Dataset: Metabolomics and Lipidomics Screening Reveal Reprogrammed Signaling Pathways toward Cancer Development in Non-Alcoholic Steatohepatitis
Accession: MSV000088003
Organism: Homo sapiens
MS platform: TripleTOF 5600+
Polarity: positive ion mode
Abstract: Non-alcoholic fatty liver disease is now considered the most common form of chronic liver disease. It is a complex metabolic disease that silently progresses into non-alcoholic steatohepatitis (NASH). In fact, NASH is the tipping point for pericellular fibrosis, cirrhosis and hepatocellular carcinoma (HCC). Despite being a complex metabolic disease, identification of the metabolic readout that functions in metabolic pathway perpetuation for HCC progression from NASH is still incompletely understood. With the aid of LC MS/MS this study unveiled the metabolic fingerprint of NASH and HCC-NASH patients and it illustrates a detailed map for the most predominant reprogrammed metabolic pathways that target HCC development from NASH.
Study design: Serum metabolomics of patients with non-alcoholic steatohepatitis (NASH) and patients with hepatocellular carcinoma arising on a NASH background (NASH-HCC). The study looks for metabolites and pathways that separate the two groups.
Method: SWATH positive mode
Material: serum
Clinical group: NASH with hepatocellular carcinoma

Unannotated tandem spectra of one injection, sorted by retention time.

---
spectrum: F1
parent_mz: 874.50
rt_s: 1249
msms:
  - mz: 309.279
    intensity: 319
  - mz: 599.500
    intensity: 836
  - mz: 600.503
    intensity: 247
  - mz: 796.527
    intensity: 260
  - mz: 853.532
    intensity: 273
  - mz: 855.544
    intensity: 1000
  - mz: 856.537
    intensity: 432
  - mz: 857.553
    intensity: 363
  - mz: 859.507
    intensity: 434
  - mz: 859.550
    intensity: 220
  - mz: 860.535
    intensity: 249
  - mz: 861.514
    intensity: 241
  - mz: 862.511
    intensity: 239
  - mz: 869.493
    intensity: 212
  - mz: 869.996
    intensity: 247
  - mz: 870.564
    intensity: 723
  - mz: 871.065
    intensity: 362
  - mz: 871.569
    intensity: 332

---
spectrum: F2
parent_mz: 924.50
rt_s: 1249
msms:
  - mz: 309.281
    intensity: 606
  - mz: 625.514
    intensity: 521
  - mz: 627.541
    intensity: 602
  - mz: 796.518
    intensity: 441
  - mz: 900.572
    intensity: 480
  - mz: 902.558
    intensity: 624
  - mz: 903.546
    intensity: 1000
  - mz: 904.594
    intensity: 421
  - mz: 905.602
    intensity: 409
  - mz: 907.529
    intensity: 433
  - mz: 913.497
    intensity: 508
  - mz: 914.006
    intensity: 641
  - mz: 914.606
    intensity: 957
  - mz: 915.090
    intensity: 981
  - mz: 915.605
    intensity: 496
  - mz: 916.526
    intensity: 606
  - mz: 921.511
    intensity: 400
  - mz: 921.996
    intensity: 558

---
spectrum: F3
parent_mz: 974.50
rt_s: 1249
msms:
  - mz: 489.355
    intensity: 450
  - mz: 503.312
    intensity: 354
  - mz: 505.329
    intensity: 1000
  - mz: 513.361
    intensity: 333
  - mz: 525.333
    intensity: 367
  - mz: 527.310
    intensity: 418
  - mz: 529.328
    intensity: 406
  - mz: 543.292
    intensity: 330
  - mz: 956.626
    intensity: 403
  - mz: 959.122
    intensity: 379
  - mz: 959.620
    intensity: 464
  - mz: 962.602
    intensity: 340
  - mz: 963.619
    intensity: 470
  - mz: 964.697
    intensity: 646
  - mz: 966.701
    intensity: 390
  - mz: 970.624
    intensity: 392
  - mz: 971.665
    intensity: 333
  - mz: 972.600
    intensity: 632

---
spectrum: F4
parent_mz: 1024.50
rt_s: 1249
msms:
  - mz: 529.312
    intensity: 493
  - mz: 543.284
    intensity: 902
  - mz: 545.315
    intensity: 578
  - mz: 739.503
    intensity: 508
  - mz: 1001.560
    intensity: 605
  - mz: 1002.073
    intensity: 1000
  - mz: 1002.566
    intensity: 742
  - mz: 1002.627
    intensity: 439
  - mz: 1003.708
    intensity: 663
  - mz: 1007.667
    intensity: 517
  - mz: 1008.559
    intensity: 501
  - mz: 1008.747
    intensity: 472
  - mz: 1010.415
    intensity: 485
  - mz: 1011.536
    intensity: 564
  - mz: 1016.573
    intensity: 606
  - mz: 1017.613
    intensity: 444
  - mz: 1021.612
    intensity: 473
  - mz: 1022.700
    intensity: 550

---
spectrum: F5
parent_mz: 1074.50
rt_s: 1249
msms:
  - mz: 567.277
    intensity: 503
  - mz: 611.313
    intensity: 536
  - mz: 739.500
    intensity: 459
  - mz: 1051.653
    intensity: 480
  - mz: 1053.633
    intensity: 478
  - mz: 1054.650
    intensity: 445
  - mz: 1056.612
    intensity: 481
  - mz: 1056.666
    intensity: 396
  - mz: 1057.672
    intensity: 480
  - mz: 1058.649
    intensity: 446
  - mz: 1060.334
    intensity: 513
  - mz: 1062.607
    intensity: 500
  - mz: 1063.589
    intensity: 1000
  - mz: 1064.659
    intensity: 517
  - mz: 1065.621
    intensity: 620
  - mz: 1066.617
    intensity: 569
  - mz: 1067.606
    intensity: 898
  - mz: 1070.666
    intensity: 413

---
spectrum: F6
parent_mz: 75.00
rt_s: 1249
msms:
  - mz: 53.002
    intensity: 187
  - mz: 53.039
    intensity: 48
  - mz: 58.031
    intensity: 47
  - mz: 59.048
    intensity: 1000
  - mz: 60.052
    intensity: 65
  - mz: 61.031
    intensity: 76
  - mz: 69.043
    intensity: 211
  - mz: 72.080
    intensity: 70

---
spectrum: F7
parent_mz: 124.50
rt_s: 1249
msms:
  - mz: 55.053
    intensity: 121
  - mz: 58.068
    intensity: 299
  - mz: 59.049
    intensity: 763
  - mz: 59.072
    intensity: 188
  - mz: 65.040
    intensity: 365
  - mz: 72.081
    intensity: 206
  - mz: 73.064
    intensity: 135
  - mz: 77.039
    intensity: 171
  - mz: 79.056
    intensity: 128
  - mz: 91.056
    intensity: 224
  - mz: 93.056
    intensity: 152
  - mz: 105.073
    intensity: 111
  - mz: 107.075
    intensity: 136
  - mz: 109.080
    intensity: 175
  - mz: 114.093
    intensity: 136
  - mz: 118.087
    intensity: 1000
  - mz: 121.030
    intensity: 382
  - mz: 122.097
    intensity: 180

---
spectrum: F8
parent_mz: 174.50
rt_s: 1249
msms:
  - mz: 57.070
    intensity: 153
  - mz: 67.056
    intensity: 128
  - mz: 91.054
    intensity: 149
  - mz: 93.069
    intensity: 106
  - mz: 102.091
    intensity: 104
  - mz: 107.087
    intensity: 122
  - mz: 121.032
    intensity: 118
  - mz: 135.044
    intensity: 105
  - mz: 135.107
    intensity: 114
  - mz: 148.088
    intensity: 160
  - mz: 149.025
    intensity: 470
  - mz: 151.111
    intensity: 126
  - mz: 157.097
    intensity: 163
  - mz: 158.098
    intensity: 129
  - mz: 158.155
    intensity: 1000
  - mz: 159.159
    intensity: 118
  - mz: 163.041
    intensity: 147
  - mz: 170.100
    intensity: 131

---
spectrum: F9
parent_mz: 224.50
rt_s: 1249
msms:
  - mz: 57.070
    intensity: 157
  - mz: 79.055
    intensity: 167
  - mz: 81.070
    intensity: 191
  - mz: 91.054
    intensity: 206
  - mz: 93.069
    intensity: 222
  - mz: 95.085
    intensity: 216
  - mz: 107.085
    intensity: 253
  - mz: 119.086
    intensity: 192
  - mz: 121.103
    intensity: 183
  - mz: 131.085
    intensity: 166
  - mz: 145.101
    intensity: 207
  - mz: 149.024
    intensity: 905
  - mz: 159.067
    intensity: 228
  - mz: 163.149
    intensity: 295
  - mz: 205.159
    intensity: 1000
  - mz: 207.168
    intensity: 177
  - mz: 217.111
    intensity: 260
  - mz: 220.182
    intensity: 358

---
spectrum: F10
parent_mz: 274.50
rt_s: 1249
msms:
  - mz: 67.054
    intensity: 33
  - mz: 81.068
    intensity: 39
  - mz: 95.084
    intensity: 32
  - mz: 121.027
    intensity: 38
  - mz: 149.022
    intensity: 1000
  - mz: 150.026
    intensity: 164
  - mz: 205.085
    intensity: 68
  - mz: 256.298
    intensity: 68
  - mz: 270.279
    intensity: 40

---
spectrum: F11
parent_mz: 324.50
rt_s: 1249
msms:
  - mz: 57.069
    intensity: 411
  - mz: 69.069
    intensity: 374
  - mz: 91.051
    intensity: 361
  - mz: 95.084
    intensity: 323
  - mz: 111.116
    intensity: 584
  - mz: 147.080
    intensity: 471
  - mz: 151.097
    intensity: 508
  - mz: 199.168
    intensity: 583
  - mz: 201.148
    intensity: 393
  - mz: 269.245
    intensity: 306
  - mz: 281.251
    intensity: 329
  - mz: 291.224
    intensity: 300
  - mz: 304.301
    intensity: 1000
  - mz: 305.242
    intensity: 476
  - mz: 309.233
    intensity: 301
  - mz: 311.238
    intensity: 328
  - mz: 317.111
    intensity: 485
  - mz: 319.279
    intensity: 791

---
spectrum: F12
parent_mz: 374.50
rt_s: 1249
msms:
  - mz: 106.086
    intensity: 320
  - mz: 149.023
    intensity: 1000
  - mz: 195.123
    intensity: 256
  - mz: 201.150
    intensity: 630
  - mz: 287.236
    intensity: 348
  - mz: 309.280
    intensity: 243
  - mz: 327.253
    intensity: 276
  - mz: 333.276
    intensity: 483
  - mz: 335.296
    intensity: 260
  - mz: 352.320
    intensity: 293
  - mz: 355.143
    intensity: 312
  - mz: 357.276
    intensity: 520
  - mz: 358.287
    intensity: 240
  - mz: 359.293
    intensity: 389
  - mz: 360.362
    intensity: 388
  - mz: 363.302
    intensity: 907
  - mz: 370.327
    intensity: 891
  - mz: 371.325
    intensity: 416

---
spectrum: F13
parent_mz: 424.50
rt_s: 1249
msms:
  - mz: 129.018
    intensity: 467
  - mz: 185.081
    intensity: 712
  - mz: 357.277
    intensity: 602
  - mz: 359.293
    intensity: 469
  - mz: 375.291
    intensity: 679
  - mz: 377.308
    intensity: 498
  - mz: 387.318
    intensity: 518
  - mz: 389.319
    intensity: 768
  - mz: 393.306
    intensity: 508
  - mz: 401.300
    intensity: 490
  - mz: 403.341
    intensity: 580
  - mz: 405.334
    intensity: 464
  - mz: 407.328
    intensity: 640
  - mz: 413.302
    intensity: 1000
  - mz: 414.308
    intensity: 562
  - mz: 415.279
    intensity: 661
  - mz: 415.339
    intensity: 648
  - mz: 419.317
    intensity: 609

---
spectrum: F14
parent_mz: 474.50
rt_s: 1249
msms:
  - mz: 279.231
    intensity: 302
  - mz: 389.340
    intensity: 435
  - mz: 403.354
    intensity: 775
  - mz: 413.336
    intensity: 517
  - mz: 415.353
    intensity: 376
  - mz: 429.334
    intensity: 322
  - mz: 431.351
    intensity: 1000
  - mz: 432.353
    intensity: 361
  - mz: 433.360
    intensity: 371
  - mz: 435.344
    intensity: 395
  - mz: 447.343
    intensity: 359
  - mz: 449.360
    intensity: 775
  - mz: 450.367
    intensity: 350
  - mz: 455.350
    intensity: 494
  - mz: 463.340
    intensity: 299
  - mz: 465.356
    intensity: 420
  - mz: 467.370
    intensity: 641
  - mz: 471.325
    intensity: 342

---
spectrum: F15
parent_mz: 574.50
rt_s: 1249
msms:
  - mz: 279.232
    intensity: 426
  - mz: 517.386
    intensity: 245
  - mz: 535.399
    intensity: 270
  - mz: 550.629
    intensity: 289
  - mz: 551.364
    intensity: 472
  - mz: 553.331
    intensity: 260
  - mz: 555.355
    intensity: 486
  - mz: 557.369
    intensity: 1000
  - mz: 557.447
    intensity: 232
  - mz: 558.369
    intensity: 374
  - mz: 559.472
    intensity: 710
  - mz: 560.398
    intensity: 281
  - mz: 561.319
    intensity: 243
  - mz: 561.407
    intensity: 294
  - mz: 567.288
    intensity: 380
  - mz: 569.303
    intensity: 249
  - mz: 571.338
    intensity: 825
  - mz: 572.348
    intensity: 336

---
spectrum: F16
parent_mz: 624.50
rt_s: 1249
msms:
  - mz: 309.277
    intensity: 619
  - mz: 355.068
    intensity: 526
  - mz: 601.393
    intensity: 417
  - mz: 603.407
    intensity: 617
  - mz: 604.406
    intensity: 441
  - mz: 605.415
    intensity: 624
  - mz: 606.410
    intensity: 479
  - mz: 607.444
    intensity: 459
  - mz: 609.343
    intensity: 620
  - mz: 610.181
    intensity: 777
  - mz: 611.184
    intensity: 417
  - mz: 611.313
    intensity: 1000
  - mz: 614.458
    intensity: 582
  - mz: 615.433
    intensity: 480
  - mz: 617.411
    intensity: 892
  - mz: 619.412
    intensity: 841
  - mz: 620.412
    intensity: 514
  - mz: 621.406
    intensity: 775

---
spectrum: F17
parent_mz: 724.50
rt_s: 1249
msms:
  - mz: 184.072
    intensity: 811
  - mz: 185.075
    intensity: 111
  - mz: 540.468
    intensity: 47
  - mz: 664.459
    intensity: 55
  - mz: 680.439
    intensity: 151
  - mz: 681.442
    intensity: 68
  - mz: 682.443
    intensity: 41
  - mz: 701.555
    intensity: 1000
  - mz: 702.561
    intensity: 611
  - mz: 703.567
    intensity: 293
  - mz: 704.568
    intensity: 95
  - mz: 711.484
    intensity: 69
  - mz: 712.491
    intensity: 49
  - mz: 713.488
    intensity: 57
  - mz: 714.525
    intensity: 100
  - mz: 715.535
    intensity: 46
  - mz: 719.555
    intensity: 32

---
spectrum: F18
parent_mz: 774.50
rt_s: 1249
msms:
  - mz: 184.072
    intensity: 363
  - mz: 185.075
    intensity: 56
  - mz: 737.446
    intensity: 82
  - mz: 738.446
    intensity: 34
  - mz: 756.544
    intensity: 66
  - mz: 757.548
    intensity: 58
  - mz: 758.567
    intensity: 1000
  - mz: 759.569
    intensity: 581
  - mz: 760.573
    intensity: 225
  - mz: 761.563
    intensity: 64
  - mz: 766.559
    intensity: 39
  - mz: 767.494
    intensity: 60
  - mz: 768.488
    intensity: 30
  - mz: 770.510
    intensity: 44

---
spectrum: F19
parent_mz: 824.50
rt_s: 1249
msms:
  - mz: 184.072
    intensity: 405
  - mz: 309.276
    intensity: 109
  - mz: 761.450
    intensity: 175
  - mz: 804.540
    intensity: 369
  - mz: 805.545
    intensity: 307
  - mz: 806.563
    intensity: 988
  - mz: 807.569
    intensity: 466
  - mz: 808.579
    intensity: 561
  - mz: 809.582
    intensity: 334
  - mz: 810.575
    intensity: 189
  - mz: 811.511
    intensity: 251
  - mz: 812.519
    intensity: 235
  - mz: 813.520
    intensity: 149
  - mz: 818.507
    intensity: 146
  - mz: 819.511
    intensity: 97
  - mz: 820.521
    intensity: 1000
  - mz: 821.527
    intensity: 572
  - mz: 822.528
    intensity: 329

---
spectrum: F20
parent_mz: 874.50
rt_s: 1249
msms:
  - mz: 309.280
    intensity: 342
  - mz: 599.506
    intensity: 826
  - mz: 600.495
    intensity: 283
  - mz: 739.521
    intensity: 224
  - mz: 853.533
    intensity: 228
  - mz: 854.522
    intensity: 309
  - mz: 855.544
    intensity: 1000
  - mz: 856.553
    intensity: 553
  - mz: 857.553
    intensity: 406
  - mz: 858.548
    intensity: 302
  - mz: 859.530
    intensity: 487
  - mz: 860.536
    intensity: 305
  - mz: 862.577
    intensity: 286
  - mz: 864.569
    intensity: 250
  - mz: 866.548
    intensity: 250
  - mz: 870.572
    intensity: 827
  - mz: 871.084
    intensity: 480
  - mz: 871.565
    intensity: 401

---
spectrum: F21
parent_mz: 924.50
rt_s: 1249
msms:
  - mz: 309.279
    intensity: 646
  - mz: 489.356
    intensity: 456
  - mz: 627.540
    intensity: 775
  - mz: 739.520
    intensity: 478
  - mz: 901.572
    intensity: 528
  - mz: 902.603
    intensity: 537
  - mz: 903.547
    intensity: 416
  - mz: 905.551
    intensity: 458
  - mz: 906.084
    intensity: 457
  - mz: 908.615
    intensity: 397
  - mz: 913.528
    intensity: 787
  - mz: 914.018
    intensity: 715
  - mz: 914.606
    intensity: 686
  - mz: 915.111
    intensity: 1000
  - mz: 915.608
    intensity: 471
  - mz: 916.089
    intensity: 397
  - mz: 920.681
    intensity: 461
  - mz: 922.603
    intensity: 430

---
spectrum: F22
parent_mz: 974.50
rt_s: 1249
msms:
  - mz: 489.349
    intensity: 341
  - mz: 505.326
    intensity: 710
  - mz: 513.342
    intensity: 285
  - mz: 527.310
    intensity: 368
  - mz: 543.290
    intensity: 337
  - mz: 739.511
    intensity: 375
  - mz: 951.585
    intensity: 360
  - mz: 957.546
    intensity: 553
  - mz: 958.035
    intensity: 296
  - mz: 958.538
    intensity: 1000
  - mz: 959.133
    intensity: 286
  - mz: 960.636
    intensity: 399
  - mz: 963.572
    intensity: 296
  - mz: 964.706
    intensity: 849
  - mz: 965.708
    intensity: 392
  - mz: 966.687
    intensity: 277
  - mz: 969.648
    intensity: 431
  - mz: 972.601
    intensity: 335

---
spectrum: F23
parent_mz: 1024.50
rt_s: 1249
msms:
  - mz: 529.322
    intensity: 386
  - mz: 557.368
    intensity: 455
  - mz: 567.277
    intensity: 469
  - mz: 573.344
    intensity: 490
  - mz: 575.379
    intensity: 512
  - mz: 739.509
    intensity: 581
  - mz: 740.505
    intensity: 501
  - mz: 1001.576
    intensity: 480
  - mz: 1002.055
    intensity: 387
  - mz: 1002.570
    intensity: 1000
  - mz: 1003.633
    intensity: 416
  - mz: 1010.681
    intensity: 429
  - mz: 1011.592
    intensity: 443
  - mz: 1011.693
    intensity: 391
  - mz: 1013.517
    intensity: 429
  - mz: 1013.602
    intensity: 405
  - mz: 1015.628
    intensity: 456
  - mz: 1018.639
    intensity: 390

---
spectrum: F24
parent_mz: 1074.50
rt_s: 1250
msms:
  - mz: 567.268
    intensity: 766
  - mz: 611.293
    intensity: 620
  - mz: 612.301
    intensity: 604
  - mz: 739.497
    intensity: 1000
  - mz: 796.530
    intensity: 620
  - mz: 1052.521
    intensity: 749
  - mz: 1053.578
    intensity: 814
  - mz: 1055.600
    intensity: 607
  - mz: 1057.642
    intensity: 670
  - mz: 1058.647
    intensity: 921
  - mz: 1059.626
    intensity: 652
  - mz: 1060.699
    intensity: 753
  - mz: 1063.652
    intensity: 777
  - mz: 1064.642
    intensity: 798
  - mz: 1065.640
    intensity: 965
  - mz: 1066.745
    intensity: 780
  - mz: 1067.704
    intensity: 548
  - mz: 1071.773
    intensity: 589

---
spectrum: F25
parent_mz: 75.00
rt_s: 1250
msms:
  - mz: 51.022
    intensity: 59
  - mz: 53.001
    intensity: 164
  - mz: 53.999
    intensity: 34
  - mz: 56.048
    intensity: 30
  - mz: 59.048
    intensity: 1000
  - mz: 60.047
    intensity: 65
  - mz: 61.028
    intensity: 88
  - mz: 65.036
    intensity: 41
  - mz: 68.047
    intensity: 33
  - mz: 69.043
    intensity: 95
  - mz: 70.065
    intensity: 34

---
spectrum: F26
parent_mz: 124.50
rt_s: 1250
msms:
  - mz: 58.065
    intensity: 478
  - mz: 59.050
    intensity: 799
  - mz: 59.073
    intensity: 232
  - mz: 65.039
    intensity: 438
  - mz: 72.083
    intensity: 195
  - mz: 73.065
    intensity: 183
  - mz: 77.040
    intensity: 264
  - mz: 79.055
    intensity: 194
  - mz: 80.049
    intensity: 150
  - mz: 91.054
    intensity: 133
  - mz: 93.065
    intensity: 139
  - mz: 106.068
    intensity: 182
  - mz: 108.079
    intensity: 189
  - mz: 118.086
    intensity: 1000
  - mz: 119.086
    intensity: 176
  - mz: 120.088
    intensity: 131
  - mz: 121.032
    intensity: 225
  - mz: 122.097
    intensity: 190

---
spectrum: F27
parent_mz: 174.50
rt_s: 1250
msms:
  - mz: 102.090
    intensity: 118
  - mz: 133.072
    intensity: 91
  - mz: 135.044
    intensity: 126
  - mz: 135.112
    intensity: 149
  - mz: 143.074
    intensity: 89
  - mz: 145.103
    intensity: 106
  - mz: 149.022
    intensity: 382
  - mz: 150.025
    intensity: 103
  - mz: 151.108
    intensity: 136
  - mz: 152.145
    intensity: 92
  - mz: 156.079
    intensity: 124
  - mz: 158.154
    intensity: 1000
  - mz: 159.155
    intensity: 147
  - mz: 162.115
    intensity: 141
  - mz: 163.037
    intensity: 101
  - mz: 163.121
    intensity: 117
  - mz: 164.146
    intensity: 123
  - mz: 170.093
    intensity: 168

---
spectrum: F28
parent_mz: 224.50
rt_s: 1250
msms:
  - mz: 57.070
    intensity: 154
  - mz: 79.054
    intensity: 177
  - mz: 91.054
    intensity: 145
  - mz: 93.069
    intensity: 199
  - mz: 129.069
    intensity: 153
  - mz: 149.023
    intensity: 1000
  - mz: 150.024
    intensity: 178
  - mz: 155.074
    intensity: 146
  - mz: 159.065
    intensity: 255
  - mz: 163.150
    intensity: 187
  - mz: 201.144
    intensity: 166
  - mz: 205.157
    intensity: 764
  - mz: 206.161
    intensity: 295
  - mz: 207.167
    intensity: 185
  - mz: 209.146
    intensity: 190
  - mz: 219.175
    intensity: 208
  - mz: 220.179
    intensity: 231
  - mz: 222.104
    intensity: 148

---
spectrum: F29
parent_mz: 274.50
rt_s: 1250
msms:
  - mz: 57.069
    intensity: 48
  - mz: 67.053
    intensity: 31
  - mz: 81.070
    intensity: 40
  - mz: 95.084
    intensity: 34
  - mz: 121.028
    intensity: 35
  - mz: 149.023
    intensity: 1000
  - mz: 150.026
    intensity: 129
  - mz: 205.087
    intensity: 63
  - mz: 256.302
    intensity: 50
  - mz: 270.278
    intensity: 42

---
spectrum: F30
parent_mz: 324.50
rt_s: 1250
msms:
  - mz: 57.070
    intensity: 280
  - mz: 69.070
    intensity: 271
  - mz: 95.087
    intensity: 240
  - mz: 111.117
    intensity: 372
  - mz: 133.095
    intensity: 282
  - mz: 147.082
    intensity: 458
  - mz: 151.101
    intensity: 349
  - mz: 199.171
    intensity: 485
  - mz: 297.245
    intensity: 295
  - mz: 301.148
    intensity: 395
  - mz: 303.233
    intensity: 323
  - mz: 304.300
    intensity: 819
  - mz: 305.300
    intensity: 367
  - mz: 307.253
    intensity: 317
  - mz: 313.220
    intensity: 304
  - mz: 313.272
    intensity: 244
  - mz: 314.344
    intensity: 311
  - mz: 319.277
    intensity: 1000
